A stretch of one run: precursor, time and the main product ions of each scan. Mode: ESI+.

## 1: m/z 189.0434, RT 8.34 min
84.961	100,
86.875	6,
106.052	6,
160.908	7,
177.168	7

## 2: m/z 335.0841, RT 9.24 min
59.087	5,
90.922	5,
127.917	6,
146.881	6,
175.895	6,
250.927	6,
256.824	6,
267.097	100,
287.153	5,
289.077	6,
307.088	26

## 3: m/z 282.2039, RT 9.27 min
134.098	17,
211.137	6,
250.178	100,
251.183	4

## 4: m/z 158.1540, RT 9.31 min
84.961	100,
102.092	11,
102.971	10

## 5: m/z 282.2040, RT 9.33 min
76.931	4,
112.900	5,
134.098	32,
250.178	100,
251.183	5

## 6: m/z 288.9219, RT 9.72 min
88.107	3,
89.054	3,
90.977	100,
261.095	3,
278.096	3

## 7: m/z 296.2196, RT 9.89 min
84.960	77,
84.984	54,
121.933	47,
162.820	50,
178.861	51,
217.025	100,
223.926	51,
250.156	48

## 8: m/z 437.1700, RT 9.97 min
90.977	11,
115.135	5,
126.065	4,
218.983	5,
303.122	20,
343.855	5,
363.838	5,
437.173	100

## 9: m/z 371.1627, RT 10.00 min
90.977	67,
91.058	100,
101.060	89,
124.893	68,
133.829	65,
140.999	61,
187.115	67,
276.695	67

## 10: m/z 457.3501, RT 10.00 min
90.977	5,
123.906	4,
284.268	4,
360.854	4,
457.349	100

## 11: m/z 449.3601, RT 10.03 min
62.951	9,
79.105	9,
90.977	21,
109.023	8,
113.026	10,
113.904	9,
165.084	10,
191.234	9,
207.184	10,
309.206	15,
323.162	35,
449.361	100

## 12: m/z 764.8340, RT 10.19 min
58.049	4,
90.978	22,
135.839	4,
158.965	5,
220.935	33,
245.743	5,
264.744	4,
281.736	4,
288.922	100,
526.815	4,
582.265	4,
629.734	4

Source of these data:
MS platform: Thermo Fusion
Sample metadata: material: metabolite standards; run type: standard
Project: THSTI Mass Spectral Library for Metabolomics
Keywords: metabolomics, standards
